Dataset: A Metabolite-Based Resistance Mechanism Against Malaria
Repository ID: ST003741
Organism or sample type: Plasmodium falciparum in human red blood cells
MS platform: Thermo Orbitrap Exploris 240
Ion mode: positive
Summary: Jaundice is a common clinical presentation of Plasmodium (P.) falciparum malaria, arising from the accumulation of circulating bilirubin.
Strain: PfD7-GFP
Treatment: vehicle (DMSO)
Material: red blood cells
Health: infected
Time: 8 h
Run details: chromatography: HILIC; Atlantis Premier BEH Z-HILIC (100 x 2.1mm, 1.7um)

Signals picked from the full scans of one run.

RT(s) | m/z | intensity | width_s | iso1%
54 | 237.1328 | 1.1e5 | 4 | -
54 | 342.2473 | 9.8e4 | 5 | -
54 | 327.3363 | 7.2e4 | 4 | -
55 | 270.1907 | 5.4e5 | 3 | -
55 | 288.2892 | 4.4e5 | 4 | -
55 | 485.3212 | 3.7e5 | 6 | -
55 | 326.2166 | 2.6e5 | 6 | -
55 | 254.1594 | 2.5e5 | 6 | -
55 | 372.3101 | 2.5e5 | 4 | -
55 | 253.1641 | 2.4e5 | 5 | -
55 | 560.2690 | 2.0e5 | 5 | -
55 | 214.1070 | 1.8e5 | 6 | -
55 | 601.5039 | 1.3e5 | 6 | -
55 | 355.2584 | 1.2e5 | 9 | -
55 | 527.3677 | 9.7e4 | 13 | -
56 | 282.1906 | 5.9e5 | 4 | -
56 | 513.3522 | 5.5e5 | 4 | -
56 | 432.3576 | 5.5e5 | 4 | -
56 | 186.2212 | 5.3e5 | 4 | -
56 | 209.1380 | 5.2e5 | 4 | -
56 | 418.3420 | 4.7e5 | 4 | -
56 | 391.1492 | 4.5e5 | 6 | -
56 | 416.1911 | 4.2e5 | 3 | -
56 | 404.3263 | 4.0e5 | 8 | 33
56 | 200.2369 | 3.5e5 | 3 | -
56 | 363.1544 | 3.5e5 | 3 | -
56 | 608.3842 | 3.3e5 | 4 | -
56 | 258.0968 | 3.2e5 | 4 | -
56 | 587.4883 | 3.1e5 | 6 | -
56 | 210.1097 | 2.8e5 | 3 | -
56 | 341.2428 | 2.5e5 | 8 | -
56 | 244.1539 | 2.2e5 | 6 | -
57 | 186.9806 | 6.1e5 | 6 | -
57 | 399.3210 | 6.0e5 | 3 | -
57 | 476.3668 | 5.5e5 | 3 | -
57 | 524.3700 | 5.3e5 | 3 | -
57 | 337.2165 | 5.1e5 | 4 | -
57 | 538.2999 | 5.1e5 | 3 | -
57 | 300.7000 | 4.7e5 | 3 | -
57 | 328.2323 | 4.4e5 | 4 | -
